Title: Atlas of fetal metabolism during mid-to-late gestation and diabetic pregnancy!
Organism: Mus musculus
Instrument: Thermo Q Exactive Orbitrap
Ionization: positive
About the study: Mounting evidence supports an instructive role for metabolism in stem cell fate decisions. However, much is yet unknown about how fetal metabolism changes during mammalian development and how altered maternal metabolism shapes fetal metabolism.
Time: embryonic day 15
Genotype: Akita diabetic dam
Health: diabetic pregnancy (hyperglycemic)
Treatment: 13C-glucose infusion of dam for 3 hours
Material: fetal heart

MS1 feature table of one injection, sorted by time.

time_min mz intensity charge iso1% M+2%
9.30 588.087 2.9e4 - - -
9.30 215.103 1.7e4 - - -
9.30 143.118 1.2e4 - - -
9.30 273.954 1.1e4 - - -
9.30 116.011 9.7e3 - - -
9.35 104.119 1.3e5 - - -
9.35 104.079 1.1e5 - - -
9.35 212.126 6.7e4 - - -
9.35 104.122 4.9e4 - - -
9.35 104.093 4.6e4 - - -
9.35 205.082 4.3e4 - - -
9.35 336.894 4.2e4 - - -
9.35 198.076 3.7e4 - - -
9.35 358.876 3.7e4 - - -
9.35 469.050 3.5e4 - - -
9.35 430.862 3.3e4 - - -
9.35 414.884 3.0e4 - - -
9.35 353.921 2.7e4 - - -
9.35 416.860 2.6e4 - - -
9.35 433.887 2.4e4 - - -
9.35 157.011 2.2e4 - - -
9.35 438.842 2.1e4 - - -
9.35 617.824 2.1e4 - - -
9.35 152.071 2.0e4 - - -
9.35 528.839 1.9e4 - - -
9.35 562.155 1.9e4 - - -
9.35 545.045 1.6e4 - - -
9.35 346.041 1.5e4 - - -
9.35 366.081 1.4e4 - - -
9.35 367.135 1.4e4 - - -
9.35 249.047 1.3e4 - - -
9.35 436.866 1.1e4 - - -
9.35 631.150 1.1e4 - - -
9.35 436.879 1.1e4 - - -
9.40 205.155 4.3e4 - - -
9.40 171.005 3.4e4 - - -
9.40 338.902 2.6e4 - - -
9.40 289.039 1.6e4 - - -
9.40 500.023 1.5e4 - - -
9.40 618.201 1.5e4 - - -
